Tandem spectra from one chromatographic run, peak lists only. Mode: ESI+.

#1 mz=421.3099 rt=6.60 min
Peak m/z: 421.3095 366.2498 365.2469 357.2136 309.1853 183.0416 180.9915 155.0101 98.9855 85.1023
height: 100.0 5.3 16.7 1.7 4.5 6.0 1.4 4.4 1.9 0.8

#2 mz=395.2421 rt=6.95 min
Peak m/z: 395.2399 350.2412 349.2407 349.1951 205.2312 174.9930 173.0126 112.0883 110.0730 85.0774
height: 100.0 7.0 41.9 8.8 4.5 4.3 4.7 6.7 6.0 4.1

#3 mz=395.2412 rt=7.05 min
Peak m/z: 395.2392 350.2440 349.2336 349.1961 331.1812 303.2344 206.1201 173.0124 110.0725 85.0772
height: 100.0 8.6 35.9 6.0 4.7 9.1 2.7 2.7 4.1 3.7

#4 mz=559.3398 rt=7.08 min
Peak m/z: 335.0952 281.0285 280.0302 279.0270 278.9989 223.9708 222.9645 204.9542 128.9230 95.0507
height: 13.2 6.9 15.5 100.0 5.8 6.2 80.0 11.6 7.5 7.3

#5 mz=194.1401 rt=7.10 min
Peak m/z: 194.1427 177.1134 153.1133 149.0820 136.0869 135.0442 112.0873 111.0919 110.0717 85.0766
height: 77.1 68.0 61.3 46.1 88.1 64.9 100.0 62.2 57.0 44.9

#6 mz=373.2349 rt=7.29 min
Peak m/z: 373.2369 328.2357 327.2266 327.1926 90.9770
height: 24.6 16.3 100.0 7.7 61.9

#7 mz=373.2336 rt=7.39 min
Peak m/z: 373.2364 328.2298 327.2266 327.1918 90.9771
height: 23.4 21.6 100.0 5.6 59.1

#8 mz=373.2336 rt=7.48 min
Peak m/z: 373.2375 328.2305 327.2266 327.1926 90.9771
height: 24.8 23.2 100.0 5.3 56.5

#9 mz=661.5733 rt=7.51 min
Peak m/z: 661.5736 551.3389 495.2736 410.2945 409.2923 157.0107 133.0872 117.0926 115.0769 89.0611
height: 100.0 6.1 6.4 11.3 40.1 29.4 4.7 10.3 7.4 7.3

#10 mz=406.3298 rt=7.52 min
Peak m/z: 406.3292 361.3343 360.3233 250.1792 169.0260 135.0046 134.9950 113.0002 110.0730 81.0197
height: 100.0 23.6 68.3 5.5 95.3 19.1 4.8 40.5 4.9 8.2

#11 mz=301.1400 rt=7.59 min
Peak m/z: 301.1407 261.1877 177.1149 151.0995 137.0607 136.0881 112.0884 110.0723 107.0226 90.9778
height: 100.0 9.6 7.9 7.8 8.4 8.4 21.2 8.0 9.0 12.4

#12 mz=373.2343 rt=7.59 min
Peak m/z: 373.2377 328.2306 327.2269 327.1927 90.9772
height: 20.0 23.4 100.0 5.7 68.7

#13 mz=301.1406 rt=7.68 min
Peak m/z: 301.1401 163.0985 138.1037 136.0879 122.0725 112.0882 110.0720 109.0773 90.9779 80.9488
height: 100.0 7.9 8.0 9.1 9.3 20.0 14.9 7.6 10.8 9.4

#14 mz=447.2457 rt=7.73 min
Peak m/z: 447.2474 314.2759 313.2734 226.9514 184.8890 158.9662 148.9974 134.9818 107.9672 90.9771
height: 100.0 6.2 22.9 6.2 8.6 6.4 7.7 31.9 7.9 12.9

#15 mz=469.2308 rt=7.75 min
Peak m/z: 469.2297 438.2074 437.2037 216.9227 156.9637 140.0699 128.9549 124.9377 90.9771 80.9484
height: 100.0 15.1 55.8 8.7 31.6 5.9 4.1 13.0 9.7 12.4

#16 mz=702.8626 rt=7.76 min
Peak m/z: 430.9133 362.9262 294.9386 226.9514 158.9640 90.9771
height: 6.1 18.9 7.0 100.0 50.1 43.5

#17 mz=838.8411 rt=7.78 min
Peak m/z: 822.2902 430.9125 362.9260 296.8691 294.9430 226.9513 216.9248 158.9644 90.9781 80.9491
height: 4.6 20.8 29.1 5.5 5.6 100.0 8.5 46.6 37.9 9.9

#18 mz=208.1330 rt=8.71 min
Peak m/z: 208.1366 203.9384 185.9302 184.9694 177.0546 174.9875 149.0980 149.0598 143.9987 84.9603
height: 68.1 48.2 15.8 70.3 25.8 17.6 17.3 100.0 16.2 27.8

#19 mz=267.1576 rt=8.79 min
Peak m/z: 267.1564 245.8899 244.8857 234.9020 216.8908 209.1178 191.1090 167.1081 125.0612 99.0452
height: 100.0 7.0 96.7 37.4 49.0 15.0 7.8 9.2 7.9 9.1

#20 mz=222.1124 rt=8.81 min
Peak m/z: 222.1157 200.9725 178.1227 177.9588 159.9692 156.9847 155.9746 141.9586 119.0508 113.9639
height: 77.5 100.0 32.9 59.5 63.6 32.7 95.4 46.1 30.4 45.9

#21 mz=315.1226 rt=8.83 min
Peak m/z: 150.0637 149.0597 105.0350
height: 11.1 100.0 19.4

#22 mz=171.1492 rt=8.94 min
Peak m/z: 171.1519 150.0164 149.9427 148.9793 130.9684 125.9631 107.9522 89.9415 89.0726 83.0871
height: 68.4 12.4 11.3 100.0 31.0 21.4 14.1 10.3 45.9 11.5

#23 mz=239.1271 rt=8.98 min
Peak m/z: 239.1293 217.9627 195.1255 194.9436 163.0754 133.0878 105.0350 99.0453 90.9779 89.0604
height: 28.8 77.5 36.1 100.0 50.9 22.5 58.1 9.2 10.1 37.2

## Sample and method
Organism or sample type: Homo sapiens
Instrument: Q Exactive
Sample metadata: material: skin swab
Data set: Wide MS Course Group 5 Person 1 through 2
